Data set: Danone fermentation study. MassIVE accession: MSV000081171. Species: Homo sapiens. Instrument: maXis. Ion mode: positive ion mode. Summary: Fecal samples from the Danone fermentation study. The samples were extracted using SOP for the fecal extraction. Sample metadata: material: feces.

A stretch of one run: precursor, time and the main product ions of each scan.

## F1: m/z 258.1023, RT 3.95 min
105.035 [22], 117.001 [3], 117.091 [5], 118.095 [6], 145.069 [7], 160.991 [10], 163.076 [26], 164.078 [19], 179.001 [29], 186.071 [4], 197.013 [39], 197.082 [36], 206.091 [16], 209.066 [12], 215.023 [50], 216.028 [7], 240.133 [5], 258.102 [100]

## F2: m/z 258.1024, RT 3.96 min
105.034 [28], 106.038 [5], 117.090 [7], 118.096 [4], 160.991 [10], 163.077 [30], 164.078 [16], 179.003 [23], 191.062 [7], 197.012 [49], 197.083 [21], 206.085 [9], 209.066 [10], 215.024 [79], 233.032 [3], 240.129 [5], 255.058 [4], 258.102 [100]

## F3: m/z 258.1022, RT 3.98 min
105.034 [32], 117.093 [10], 160.993 [9], 163.076 [33], 164.079 [34], 179.002 [31], 180.008 [5], 191.061 [11], 197.012 [50], 197.085 [17], 206.088 [20], 209.070 [13], 215.024 [61], 237.048 [5], 239.129 [8], 240.133 [12], 255.056 [5], 258.103 [100]

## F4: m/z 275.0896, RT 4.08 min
116.049 [6], 133.063 [5], 151.135 [5], 165.131 [5], 169.084 [4], 178.072 [8], 189.109 [5], 202.082 [5], 225.063 [5], 226.065 [5], 233.100 [5], 252.903 [6], 260.934 [6], 262.145 [8], 267.054 [5], 275.091 [100]

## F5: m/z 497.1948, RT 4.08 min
95.051 [2], 117.071 [2], 233.077 [4], 243.147 [2], 247.096 [2], 257.113 [4], 259.097 [8], 261.111 [100], 261.994 [2], 262.117 [16], 377.163 [7], 437.181 [8], 495.211 [2], 497.200 [33]

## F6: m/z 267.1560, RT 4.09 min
87.080 [3], 95.084 [2], 138.044 [2], 138.089 [2], 143.108 [3], 149.134 [2], 165.094 [2], 183.071 [2], 186.053 [2], 206.092 [2], 207.114 [2], 217.178 [2], 227.088 [2], 231.086 [3], 236.110 [3], 241.125 [2], 246.118 [3], 267.158 [100]

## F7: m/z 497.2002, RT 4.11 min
95.051 [3], 117.071 [3], 131.088 [3], 133.101 [2], 175.113 [6], 201.130 [2], 227.030 [2], 257.109 [2], 259.094 [100], 260.100 [20], 261.110 [81], 262.114 [9], 263.122 [4], 370.073 [2], 377.159 [4], 437.177 [9], 481.293 [2], 497.199 [51]

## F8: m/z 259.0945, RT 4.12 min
137.059 [1], 259.094 [100]

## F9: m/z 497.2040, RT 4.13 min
131.085 [3], 259.095 [100], 260.099 [17], 261.111 [41], 262.114 [5], 437.184 [3], 495.216 [3], 497.200 [15]

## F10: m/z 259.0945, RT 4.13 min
256.155 [1], 259.095 [100]

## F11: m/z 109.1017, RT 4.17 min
81.071 [11], 109.101 [100]

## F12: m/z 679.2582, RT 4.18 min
137.063 [5], 217.146 [4], 245.072 [5], 282.000 [4], 329.128 [4], 337.106 [50], 338.109 [11], 351.244 [4], 357.141 [6], 363.180 [4], 365.140 [100], 366.144 [31], 367.143 [11], 405.181 [5], 406.157 [5], 425.268 [5], 471.192 [21], 590.323 [5]

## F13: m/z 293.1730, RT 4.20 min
95.047 [10], 123.041 [98], 140.145 [10], 141.051 [13], 147.079 [10], 151.073 [15], 152.117 [9], 158.113 [8], 165.055 [13], 165.089 [13], 177.091 [31], 183.097 [31], 215.020 [17], 235.132 [57], 271.063 [9], 276.125 [15], 291.158 [18], 293.174 [100]

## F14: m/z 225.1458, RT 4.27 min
95.087 [5], 107.088 [6], 109.103 [6], 117.980 [4], 148.084 [4], 161.128 [4], 165.089 [5], 175.148 [5], 180.983 [6], 189.082 [4], 193.095 [9], 195.096 [5], 202.104 [17], 207.021 [5], 207.132 [4], 209.016 [9], 209.069 [4], 225.147 [100]

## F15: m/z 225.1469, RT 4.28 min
90.975 [4], 99.044 [4], 108.084 [5], 111.011 [6], 119.960 [5], 127.076 [5], 127.108 [5], 172.070 [6], 179.091 [6], 183.064 [7], 192.005 [8], 193.100 [6], 199.028 [4], 202.056 [7], 202.108 [6], 202.984 [7], 203.112 [5], 225.144 [100]

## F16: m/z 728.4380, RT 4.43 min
167.068 [11], 313.196 [11], 315.221 [11], 337.112 [14], 345.243 [11], 353.101 [13], 406.244 [13], 418.246 [11], 419.274 [20], 434.273 [16], 461.015 [11], 478.268 [75], 479.275 [42], 480.285 [11], 604.364 [15], 605.365 [16], 726.425 [30], 728.437 [100]

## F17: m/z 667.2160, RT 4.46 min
337.105 [48], 338.110 [11], 339.115 [2], 353.100 [100], 353.227 [3], 354.102 [16], 355.109 [3]

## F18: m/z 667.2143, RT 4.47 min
171.099 [4], 209.132 [4], 279.127 [4], 325.213 [4], 335.194 [4], 337.104 [78], 338.113 [14], 353.054 [10], 353.099 [100], 353.242 [5], 354.065 [4], 354.102 [33], 366.219 [4], 405.441 [4], 493.277 [4], 577.280 [5], 635.527 [4], 665.396 [5]

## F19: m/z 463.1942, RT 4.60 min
81.071 [4], 110.076 [4], 147.032 [3], 159.100 [3], 159.113 [3], 163.069 [4], 233.079 [5], 262.114 [4], 263.121 [3], 277.154 [3], 285.157 [3], 314.691 [4], 327.195 [3], 410.924 [4], 413.313 [3], 461.217 [7], 461.289 [10], 463.195 [100]

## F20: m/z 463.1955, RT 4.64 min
123.040 [2], 143.099 [2], 166.097 [2], 178.920 [2], 211.109 [2], 233.087 [2], 249.082 [2], 261.104 [3], 342.167 [3], 347.111 [11], 348.117 [3], 352.172 [2], 363.207 [2], 393.146 [2], 460.277 [3], 461.215 [2], 461.288 [3], 463.194 [100]

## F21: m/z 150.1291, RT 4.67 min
99.005 [2], 105.033 [10], 108.010 [2], 120.084 [3], 121.082 [1], 134.095 [4], 135.105 [16], 150.128 [100]

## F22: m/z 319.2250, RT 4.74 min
95.012 [5], 137.135 [5], 150.061 [6], 151.065 [4], 165.066 [6], 179.175 [4], 190.987 [4], 215.025 [4], 216.027 [5], 224.985 [5], 251.081 [4], 256.273 [4], 259.139 [5], 262.068 [8], 276.203 [5], 287.223 [4], 317.182 [7], 319.223 [100]

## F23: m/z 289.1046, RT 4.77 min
88.078 [8], 99.045 [7], 133.101 [9], 164.044 [10], 173.077 [12], 175.146 [14], 183.029 [8], 187.144 [8], 197.153 [10], 216.980 [8], 244.936 [8], 256.937 [9], 259.142 [10], 260.109 [10], 262.213 [9], 269.233 [10], 287.152 [11], 289.104 [100]

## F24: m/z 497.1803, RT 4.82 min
161.099 [6], 185.042 [4], 209.078 [5], 233.080 [5], 244.075 [5], 257.122 [5], 261.111 [34], 275.175 [7], 330.653 [5], 346.186 [5], 412.106 [8], 414.746 [5], 426.219 [6], 479.283 [5], 495.152 [9], 495.194 [22], 495.308 [13], 497.182 [100]

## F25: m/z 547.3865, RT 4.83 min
130.061 [10], 139.113 [8], 183.104 [7], 195.097 [9], 214.130 [6], 221.057 [7], 233.077 [8], 235.067 [7], 261.114 [14], 307.105 [9], 336.779 [7], 337.104 [100], 338.106 [28], 350.214 [7], 451.924 [7], 528.825 [8], 535.767 [7], 545.350 [17]

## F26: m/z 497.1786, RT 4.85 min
105.035 [6], 129.048 [6], 131.089 [4], 171.047 [5], 172.090 [5], 261.109 [33], 305.145 [5], 309.215 [5], 318.755 [5], 337.103 [6], 365.199 [5], 401.094 [5], 434.190 [5], 463.307 [9], 482.320 [5], 494.322 [5], 495.279 [8], 497.174 [100]

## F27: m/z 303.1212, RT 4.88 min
83.050 [8], 117.068 [8], 120.088 [7], 123.084 [8], 135.122 [6], 149.063 [16], 185.074 [7], 189.779 [8], 217.196 [7], 227.128 [7], 237.109 [12], 269.165 [7], 281.884 [9], 284.226 [7], 285.188 [7], 291.154 [10], 301.201 [10], 303.122 [100]

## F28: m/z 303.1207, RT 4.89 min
89.022 [5], 111.050 [5], 111.117 [8], 113.056 [8], 119.085 [5], 123.119 [6], 175.150 [5], 185.154 [6], 216.809 [6], 217.112 [6], 232.910 [5], 249.221 [5], 257.113 [5], 267.230 [5], 279.086 [5], 297.101 [6], 301.139 [9], 303.122 [100]

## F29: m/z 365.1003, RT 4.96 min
134.962 [2], 135.008 [2], 153.091 [2], 154.939 [2], 160.081 [2], 161.025 [2], 187.106 [2], 189.112 [2], 195.085 [2], 217.083 [2], 233.077 [2], 293.120 [2], 321.190 [2], 340.900 [2], 351.118 [2], 354.016 [2], 363.207 [5], 365.102 [100]

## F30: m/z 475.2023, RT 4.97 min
89.062 [12], 105.035 [29], 107.083 [13], 147.050 [12], 149.060 [100], 163.074 [59], 164.080 [14], 167.045 [20], 193.085 [27], 301.131 [12], 335.174 [12], 361.121 [22], 413.231 [12], 457.326 [12], 459.310 [17], 472.260 [16], 473.286 [24], 473.332 [20]

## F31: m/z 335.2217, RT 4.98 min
130.038 [3], 142.940 [4], 149.054 [4], 162.039 [3], 209.045 [4], 233.141 [4], 246.992 [3], 261.110 [3], 295.189 [3], 317.145 [3], 319.232 [6], 324.776 [4], 325.124 [3], 325.673 [4], 326.172 [4], 333.168 [6], 333.201 [24], 335.218 [100]

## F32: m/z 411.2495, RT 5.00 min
89.061 [5], 129.954 [4], 133.104 [4], 177.129 [4], 189.162 [3], 204.079 [3], 241.184 [3], 303.146 [3], 318.960 [3], 337.119 [3], 341.183 [5], 355.234 [5], 373.176 [5], 394.332 [4], 409.141 [6], 409.262 [4], 409.293 [5], 411.250 [100]

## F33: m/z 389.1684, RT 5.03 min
89.061 [13], 119.088 [11], 131.083 [8], 133.104 [8], 149.054 [11], 162.068 [9], 199.148 [9], 209.137 [10], 255.204 [9], 309.255 [12], 335.219 [9], 353.255 [12], 355.263 [12], 371.262 [19], 373.270 [13], 386.265 [9], 387.252 [15], 389.166 [100]

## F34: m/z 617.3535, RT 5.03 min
119.072 [40], 124.065 [47], 167.106 [60], 189.113 [40], 337.100 [42], 369.229 [44], 372.034 [42], 381.123 [40], 382.274 [51], 411.254 [77], 415.230 [81], 429.245 [46], 438.199 [44], 442.177 [41], 457.213 [43], 547.362 [48], 599.337 [57], 615.359 [100]

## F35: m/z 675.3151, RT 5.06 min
239.157 [2], 337.105 [8], 338.112 [4], 365.138 [16], 366.139 [2], 437.194 [100], 438.193 [29], 439.193 [3]

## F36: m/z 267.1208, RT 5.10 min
94.072 [6], 95.085 [8], 109.064 [5], 121.062 [10], 129.075 [8], 134.996 [6], 197.020 [6], 199.027 [5], 207.118 [8], 215.063 [8], 233.154 [9], 245.067 [11], 245.097 [6], 248.145 [7], 265.186 [8], 267.122 [100]

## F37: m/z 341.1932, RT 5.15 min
105.032 [7], 127.114 [3], 140.121 [2], 150.984 [2], 163.076 [20], 201.135 [2], 205.041 [2], 221.059 [2], 255.125 [2], 256.086 [3], 269.115 [2], 269.144 [4], 270.146 [2], 285.128 [3], 303.193 [2], 339.069 [2], 339.110 [7], 341.193 [100]

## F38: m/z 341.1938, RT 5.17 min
84.090 [2], 105.031 [2], 163.076 [26], 164.080 [3], 169.085 [2], 178.987 [2], 180.865 [2], 190.965 [2], 199.028 [2], 245.096 [2], 269.135 [5], 271.169 [2], 285.132 [5], 325.201 [2], 339.112 [4], 339.177 [5], 339.268 [3], 341.193 [100]

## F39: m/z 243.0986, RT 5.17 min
81.071 [10], 85.101 [13], 91.055 [13], 97.990 [21], 105.033 [10], 123.118 [12], 136.932 [8], 137.073 [10], 178.994 [14], 194.100 [9], 196.990 [13], 201.166 [14], 203.133 [10], 209.154 [9], 219.012 [12], 225.143 [11], 235.126 [8], 243.102 [100]

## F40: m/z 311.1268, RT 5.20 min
127.078 [5], 127.111 [6], 138.060 [4], 142.937 [26], 145.067 [3], 145.101 [4], 155.110 [4], 162.099 [3], 164.885 [3], 189.087 [4], 237.109 [4], 273.189 [4], 289.022 [3], 291.201 [5], 293.219 [6], 309.134 [5], 309.204 [7], 311.126 [100]

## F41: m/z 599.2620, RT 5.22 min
135.091 [11], 142.939 [12], 173.105 [9], 189.117 [9], 227.124 [11], 261.107 [12], 311.035 [9], 311.126 [100], 312.127 [18], 359.176 [10], 365.135 [55], 375.245 [12], 395.269 [9], 410.304 [10], 554.796 [10], 596.307 [35], 597.313 [16], 599.258 [66]

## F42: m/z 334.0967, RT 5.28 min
105.034 [11], 149.060 [100], 150.063 [15], 215.024 [3], 334.098 [19]

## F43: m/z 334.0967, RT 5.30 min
105.034 [12], 149.060 [100], 150.064 [14], 197.011 [3], 215.022 [4], 334.097 [28]

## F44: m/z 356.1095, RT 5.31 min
105.035 [14], 119.086 [4], 149.060 [100], 150.063 [3], 161.132 [3], 163.149 [3], 179.010 [2], 195.139 [2], 197.013 [4], 215.026 [4], 215.183 [4], 217.064 [5], 247.171 [4], 261.165 [3], 275.205 [3], 285.063 [3], 311.085 [4], 356.111 [35]

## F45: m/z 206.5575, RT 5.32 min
77.039 [9], 95.049 [6], 105.032 [100], 106.038 [7], 117.001 [6], 124.086 [5], 145.102 [7], 147.977 [6], 150.984 [5], 160.989 [9], 162.081 [11], 169.005 [10], 195.011 [14], 195.054 [23], 197.014 [37], 198.013 [8], 203.049 [5], 204.056 [10]

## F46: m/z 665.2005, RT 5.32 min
334.098 [4], 337.104 [100], 338.107 [19], 339.108 [3], 351.083 [4], 351.120 [6], 353.080 [19], 354.087 [6], 355.216 [4], 373.226 [4], 391.239 [3], 663.339 [2]

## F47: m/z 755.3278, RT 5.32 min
217.068 [4], 265.078 [3], 299.257 [20], 300.265 [4], 337.055 [4], 337.104 [36], 338.106 [8], 353.239 [4], 422.267 [5], 440.277 [37], 441.090 [4], 441.211 [100], 441.281 [8], 442.211 [18], 445.235 [5], 567.319 [4], 640.399 [4], 753.448 [8]

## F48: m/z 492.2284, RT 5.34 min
105.033 [9], 149.060 [19], 160.990 [5], 178.999 [3], 197.011 [4], 215.024 [6], 334.027 [2], 334.097 [100], 335.100 [13], 335.171 [4], 336.095 [3], 371.086 [5], 475.105 [8], 476.110 [2]

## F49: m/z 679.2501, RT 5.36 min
232.185 [2], 263.235 [3], 337.105 [69], 337.268 [2], 338.109 [10], 355.245 [3], 355.290 [3], 361.228 [2], 365.135 [100], 365.240 [3], 366.140 [20], 367.110 [3], 603.415 [2], 661.297 [2], 677.438 [12]

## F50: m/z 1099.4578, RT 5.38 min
157.100 [3], 161.097 [3], 337.100 [3], 359.204 [4], 417.237 [5], 537.299 [4], 679.311 [3], 680.316 [3], 799.355 [3], 859.363 [4], 860.393 [4], 919.389 [4], 920.401 [4], 979.414 [6], 980.415 [4], 1039.418 [10], 1040.437 [9], 1099.456 [100]

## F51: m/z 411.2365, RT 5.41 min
93.065 [10], 149.057 [16], 155.110 [9], 170.996 [8], 171.036 [9], 219.111 [10], 223.139 [14], 225.184 [9], 253.200 [9], 265.198 [8], 271.072 [17], 297.186 [8], 353.162 [9], 371.194 [10], 385.167 [10], 393.373 [9], 409.214 [14], 411.235 [100]

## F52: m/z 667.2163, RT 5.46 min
233.078 [7], 337.104 [100], 338.109 [16], 339.111 [5], 339.253 [12], 340.248 [3], 353.099 [12], 354.108 [2], 355.215 [9], 373.226 [10], 391.237 [3]

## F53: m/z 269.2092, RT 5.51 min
109.100 [4], 117.038 [6], 124.941 [6], 131.039 [5], 141.134 [6], 143.087 [4], 149.095 [5], 149.124 [4], 165.056 [6], 184.088 [5], 191.069 [7], 195.136 [5], 204.026 [5], 249.063 [5], 251.206 [7], 252.216 [6], 255.108 [5], 269.208 [100]

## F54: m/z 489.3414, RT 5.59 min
83.050 [2], 123.121 [2], 129.055 [2], 147.005 [2], 147.113 [2], 160.126 [2], 221.079 [2], 289.145 [2], 305.180 [2], 407.081 [2], 426.245 [2], 429.293 [2], 455.355 [2], 457.263 [2], 487.267 [2], 487.293 [2], 487.337 [2], 489.340 [100]

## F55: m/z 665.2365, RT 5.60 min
335.125 [2], 337.105 [84], 338.108 [18], 339.112 [2], 351.122 [100], 352.080 [2], 352.123 [25], 353.126 [5], 663.430 [3]

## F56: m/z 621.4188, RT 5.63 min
87.044 [4], 133.089 [4], 193.786 [4], 262.103 [5], 284.151 [6], 299.250 [5], 337.100 [7], 354.184 [4], 365.137 [4], 373.032 [4], 380.220 [4], 506.034 [4], 582.292 [5], 604.552 [4], 606.838 [4], 618.087 [5], 619.834 [5], 621.418 [100]

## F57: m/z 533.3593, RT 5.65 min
105.033 [9], 113.062 [5], 149.060 [100], 150.061 [5], 193.085 [17], 197.080 [4], 232.129 [4], 252.997 [4], 307.119 [27], 308.112 [5], 333.200 [4], 337.106 [7], 351.138 [4], 391.220 [4], 517.218 [4], 531.280 [6], 531.300 [7], 531.363 [15]

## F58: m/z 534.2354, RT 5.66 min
105.032 [4], 113.061 [5], 142.091 [5], 149.060 [100], 150.064 [20], 191.182 [4], 193.083 [32], 195.006 [5], 210.124 [5], 307.115 [28], 337.111 [5], 347.113 [6], 351.146 [15], 406.728 [5], 490.136 [4], 531.273 [4], 531.360 [18], 532.365 [11]

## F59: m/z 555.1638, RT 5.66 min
105.035 [9], 125.093 [9], 127.040 [12], 133.086 [19], 261.105 [10], 261.228 [9], 324.122 [10], 337.103 [16], 342.213 [11], 342.670 [9], 345.178 [54], 346.191 [12], 348.114 [11], 440.325 [10], 479.230 [10], 551.822 [10], 552.362 [11], 555.162 [100]

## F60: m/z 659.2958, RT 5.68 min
89.058 [3], 133.088 [2], 289.115 [6], 337.106 [16], 338.112 [3], 345.181 [100], 346.147 [2], 346.184 [14], 347.184 [3], 657.370 [4]

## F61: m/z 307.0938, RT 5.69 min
105.033 [10], 105.066 [2], 113.091 [2], 117.069 [2], 125.947 [3], 147.080 [2], 151.096 [3], 163.077 [32], 164.099 [2], 165.092 [5], 178.126 [2], 179.015 [2], 291.192 [4], 291.250 [3], 304.085 [2], 305.172 [2], 305.304 [8], 307.091 [100]

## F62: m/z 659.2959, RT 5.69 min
97.979 [4], 133.085 [4], 140.073 [3], 149.057 [4], 287.153 [3], 287.175 [3], 307.076 [4], 329.202 [5], 337.106 [19], 338.112 [11], 343.193 [3], 345.115 [4], 345.180 [100], 345.248 [4], 346.183 [21], 377.238 [4], 640.476 [3], 657.652 [3]

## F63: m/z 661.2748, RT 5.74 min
189.124 [5], 235.034 [5], 291.096 [10], 337.103 [37], 338.112 [13], 345.183 [13], 346.187 [5], 347.161 [100], 348.163 [21], 349.123 [6], 349.176 [5], 363.194 [6], 365.133 [5], 365.199 [5], 409.340 [5], 657.725 [6], 658.344 [7], 659.464 [5]

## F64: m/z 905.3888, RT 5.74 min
125.103 [11], 156.088 [13], 201.122 [11], 222.132 [11], 291.143 [13], 293.121 [12], 407.221 [11], 481.212 [11], 484.299 [13], 545.265 [11], 606.290 [11], 665.311 [16], 679.326 [11], 785.371 [15], 845.336 [12], 845.377 [16], 846.396 [16], 905.390 [100]

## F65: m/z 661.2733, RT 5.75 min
144.077 [8], 232.117 [8], 239.183 [7], 263.128 [9], 287.148 [7], 291.098 [16], 309.674 [9], 314.910 [8], 337.106 [64], 345.183 [28], 346.181 [8], 346.770 [7], 347.160 [100], 347.211 [7], 483.785 [7], 560.165 [12], 586.675 [7], 659.342 [8]

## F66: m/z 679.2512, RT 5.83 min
337.105 [100], 338.108 [18], 339.114 [3], 365.136 [58], 366.139 [12], 367.141 [3], 676.400 [2], 676.910 [3]

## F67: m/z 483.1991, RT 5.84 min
173.128 [5], 233.081 [7], 308.298 [6], 309.295 [3], 339.290 [19], 361.211 [4], 365.137 [4], 365.158 [5], 427.307 [3], 429.152 [4], 435.208 [3], 462.300 [3], 465.253 [5], 480.197 [10], 480.311 [23], 481.219 [18], 481.316 [6], 483.195 [100]

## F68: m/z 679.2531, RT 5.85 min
337.104 [100], 338.107 [21], 339.124 [2], 365.137 [54], 366.138 [12], 676.403 [5], 676.911 [3]

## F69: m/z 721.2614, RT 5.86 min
91.056 [2], 124.084 [2], 134.822 [2], 163.075 [22], 169.102 [2], 365.136 [100], 366.140 [19], 367.235 [3], 377.181 [2], 378.209 [2], 379.116 [41], 379.250 [3], 380.121 [13], 381.105 [7], 408.065 [3], 719.408 [3], 719.475 [3], 719.526 [2]

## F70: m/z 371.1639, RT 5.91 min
95.086 [4], 99.081 [5], 105.032 [5], 129.980 [4], 159.119 [4], 167.071 [4], 182.145 [4], 209.034 [4], 247.237 [4], 279.225 [8], 295.168 [4], 306.203 [5], 328.195 [4], 346.219 [5], 355.334 [6], 357.095 [4], 369.223 [6], 371.163 [100]

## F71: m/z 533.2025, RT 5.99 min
105.034 [13], 149.060 [5], 163.075 [24], 197.012 [3], 215.024 [3], 301.112 [4], 319.048 [2], 362.128 [100], 363.128 [9], 381.102 [2], 399.110 [6], 400.118 [2], 503.141 [14], 504.138 [5], 521.154 [3], 531.366 [3]

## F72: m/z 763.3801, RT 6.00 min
146.982 [3], 221.061 [3], 321.144 [7], 365.137 [29], 366.141 [3], 419.184 [4], 421.232 [100], 422.237 [17], 423.095 [4], 427.106 [2]

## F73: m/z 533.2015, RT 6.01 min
105.034 [10], 163.075 [19], 179.002 [2], 197.013 [6], 215.022 [6], 301.109 [6], 319.049 [3], 362.128 [100], 363.133 [8], 364.128 [3], 381.099 [3], 399.110 [10], 400.115 [2], 503.139 [16], 504.143 [4], 521.149 [7]

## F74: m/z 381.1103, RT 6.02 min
143.101 [7], 154.057 [7], 173.132 [8], 225.147 [6], 251.032 [7], 252.262 [6], 253.017 [8], 306.216 [6], 311.336 [10], 315.194 [6], 321.231 [7], 325.287 [7], 329.064 [7], 345.196 [6], 346.212 [5], 364.325 [8], 381.110 [100]
